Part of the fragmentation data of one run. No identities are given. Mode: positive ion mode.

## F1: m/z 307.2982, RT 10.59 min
# m/z Height
92.055 0.039
98.072 0.058
111.082 0.040
153.127 0.099
163.076 0.060
183.143 0.059
209.122 0.045
213.246 0.045
291.278 0.063
304.293 0.041
305.165 0.116
305.279 0.121
305.305 0.467
307.301 1.000

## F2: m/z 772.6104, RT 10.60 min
# m/z Height
146.981 0.090
184.074 1.000
378.281 0.095
413.257 0.081
502.298 0.091
590.515 0.142
591.571 0.081
752.570 0.154
768.566 0.103
769.511 0.100
769.548 0.087
769.590 0.084
770.572 0.095
772.615 0.302

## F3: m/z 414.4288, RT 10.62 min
# m/z Height
149.180 0.067
184.080 0.063
185.132 0.072
221.226 0.064
301.135 0.066
394.352 0.085
397.418 0.054
412.331 0.052
414.432 1.000

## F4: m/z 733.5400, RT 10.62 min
# m/z Height
159.128 0.050
184.075 0.210
280.312 0.052
362.170 0.050
393.288 0.052
452.266 0.061
466.294 0.062
558.491 0.052
591.569 0.047
720.512 0.057
729.583 0.053
730.591 0.066
730.966 0.065
733.542 1.000

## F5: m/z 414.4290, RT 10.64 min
# m/z Height
199.144 0.059
301.136 0.061
323.363 0.052
394.366 0.098
396.386 0.062
414.432 1.000

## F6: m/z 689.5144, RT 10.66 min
# m/z Height
184.076 0.076
185.069 0.065
297.240 0.045
309.022 0.050
351.193 0.042
352.355 0.050
357.052 0.053
400.447 0.046
410.151 0.052
417.282 0.054
650.469 0.049
686.459 0.056
687.489 0.054
689.516 1.000

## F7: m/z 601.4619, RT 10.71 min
# m/z Height
178.093 0.071
189.132 0.051
322.163 0.053
337.101 0.053
434.290 0.066
435.805 0.077
449.854 0.075
598.884 0.075
599.346 0.051
601.465 1.000

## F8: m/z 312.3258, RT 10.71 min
# m/z Height
109.029 0.074
145.103 0.053
153.061 0.073
191.122 0.070
193.092 0.056
209.116 0.114
237.111 0.265
255.124 0.053
271.263 0.095
292.271 0.097
293.168 0.067
310.313 0.091
312.327 1.000

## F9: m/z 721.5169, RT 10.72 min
# m/z Height
184.076 0.281
325.282 0.081
333.165 0.097
361.269 0.088
408.340 0.069
413.263 0.089
546.488 0.165
582.844 0.069
708.544 0.223
718.433 0.076
718.548 0.103
719.566 0.075
719.644 0.123
721.521 1.000

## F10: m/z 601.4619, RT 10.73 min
# m/z Height
292.194 0.085
304.154 0.091
322.168 0.078
382.780 0.089
434.298 0.155
562.891 0.077
598.398 0.055
599.410 0.112
601.465 1.000

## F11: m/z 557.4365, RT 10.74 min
# m/z Height
284.264 0.029
333.170 0.058
399.302 0.065
539.429 0.028
554.385 0.030
554.554 0.102
554.856 0.048
555.360 0.056
555.399 0.039
555.445 0.044
555.555 0.045
557.440 1.000

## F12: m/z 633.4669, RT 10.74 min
# m/z Height
153.065 0.054
171.063 0.050
184.075 0.053
337.108 0.037
470.995 0.060
478.275 0.037
519.291 0.038
630.426 0.048
631.275 0.039
631.430 0.050
631.546 0.080
633.470 1.000

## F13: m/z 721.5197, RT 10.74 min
# m/z Height
184.076 0.347
245.234 0.102
257.226 0.099
292.258 0.116
333.168 0.068
467.191 0.073
530.497 0.114
533.382 0.079
546.494 0.167
619.476 0.071
708.535 0.239
719.466 0.111
719.489 0.114
721.524 1.000

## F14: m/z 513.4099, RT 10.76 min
# m/z Height
184.081 0.046
213.074 0.038
318.847 0.038
330.975 0.038
354.815 0.031
453.773 0.034
511.240 0.026
511.308 0.055
511.384 0.059
513.413 1.000

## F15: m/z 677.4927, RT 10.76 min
# m/z Height
89.889 0.035
144.109 0.036
195.108 0.050
233.076 0.040
237.076 0.067
239.090 0.058
248.121 0.044
295.191 0.035
335.226 0.079
421.260 0.047
477.313 0.040
674.462 0.115
675.472 0.102
677.496 1.000

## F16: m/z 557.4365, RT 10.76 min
# m/z Height
213.234 0.077
311.290 0.068
333.164 0.102
426.205 0.060
537.472 0.053
554.558 0.057
555.279 0.061
555.391 0.164
555.553 0.102
557.441 1.000

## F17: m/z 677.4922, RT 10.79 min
# m/z Height
115.084 0.034
156.071 0.027
239.089 0.064
261.119 0.024
300.120 0.028
311.149 0.028
335.218 0.027
391.285 0.041
421.256 0.036
477.328 0.032
591.379 0.029
674.463 0.090
675.463 0.115
677.497 1.000

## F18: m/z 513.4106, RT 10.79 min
# m/z Height
161.028 0.067
201.866 0.060
489.803 0.062
510.305 0.083
511.378 0.038
513.414 1.000

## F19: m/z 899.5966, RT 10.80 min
# m/z Height
203.140 0.046
219.175 1.000
220.178 0.259
221.178 0.044
259.219 0.051
593.405 0.054
796.460 0.045
899.602 0.805

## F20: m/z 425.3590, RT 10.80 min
# m/z Height
191.020 0.028
369.128 0.019
408.315 0.021
423.198 0.040
423.310 0.025
425.361 1.000

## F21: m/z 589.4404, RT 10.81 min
# m/z Height
149.059 0.047
167.076 0.067
173.079 0.044
177.089 0.038
195.065 0.050
199.093 0.043
213.075 0.124
337.171 0.042
399.277 0.059
419.240 0.086
463.299 0.053
533.382 0.044
534.375 0.041
589.444 1.000

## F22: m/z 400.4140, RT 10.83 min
# m/z Height
133.090 0.077
151.096 0.045
186.137 0.031
239.134 0.049
296.301 0.034
300.075 0.032
382.406 0.034
400.414 1.000

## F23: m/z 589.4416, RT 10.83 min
# m/z Height
111.043 0.036
186.087 0.030
213.078 0.034
310.308 0.028
337.157 0.026
419.239 0.036
435.275 0.036
463.308 0.029
465.307 0.034
479.214 0.026
479.262 0.039
587.402 0.050
587.537 0.029
589.445 1.000

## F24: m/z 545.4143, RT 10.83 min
# m/z Height
230.969 0.052
293.138 0.042
361.199 0.033
413.299 0.045
419.276 0.057
464.243 0.052
485.835 0.050
543.354 0.036
545.419 1.000

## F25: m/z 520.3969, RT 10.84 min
# m/z Height
103.086 0.068
149.096 0.130
153.091 0.051
188.110 0.054
250.144 0.219
258.825 0.074
278.143 0.089
296.153 0.094
517.379 0.082
517.831 0.062
518.375 0.076
518.557 0.057
518.829 0.062
520.401 1.000

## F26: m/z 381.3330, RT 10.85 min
# m/z Height
184.074 0.088
202.148 0.058
341.325 0.038
379.192 0.039
379.338 0.047
381.334 1.000

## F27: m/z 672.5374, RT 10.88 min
# m/z Height
124.053 0.212
237.110 0.227
269.109 0.615
325.165 0.694
382.224 0.219
516.483 0.216
529.366 0.334
593.378 0.273
605.420 0.227
610.451 0.291
611.457 0.209
655.517 0.396
669.488 0.320
672.538 1.000

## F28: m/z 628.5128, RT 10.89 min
# m/z Height
133.091 0.344
143.053 0.461
165.091 1.000
209.127 0.396
272.697 0.461
378.400 0.377
432.238 0.461
485.352 0.539
507.328 0.611
611.488 0.390
625.413 0.357
625.548 0.773
626.557 0.351
628.519 0.916

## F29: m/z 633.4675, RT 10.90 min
# m/z Height
127.041 0.018
134.951 0.022
155.068 0.034
200.099 0.033
322.255 0.016
352.200 0.016
381.195 0.017
435.243 0.018
486.340 0.017
507.320 0.017
585.361 0.018
630.364 0.016
631.443 0.016
633.474 1.000

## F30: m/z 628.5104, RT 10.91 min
# m/z Height
248.209 0.217
291.229 0.213
292.235 0.163
337.103 0.319
339.206 0.224
357.313 0.221
485.350 1.000
486.356 0.213
507.340 0.163
521.312 0.160
611.492 0.232
625.553 0.221
626.571 0.396
628.510 0.688

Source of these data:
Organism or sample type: Tunicata
Mass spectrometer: Bruker Maxis qTOF
Preparation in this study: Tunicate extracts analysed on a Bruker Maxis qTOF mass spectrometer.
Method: Bruker Maxis qTOF
Material: tunicate extract
Setting: South Africa marine collection
Dataset: South African Tunicate Collection
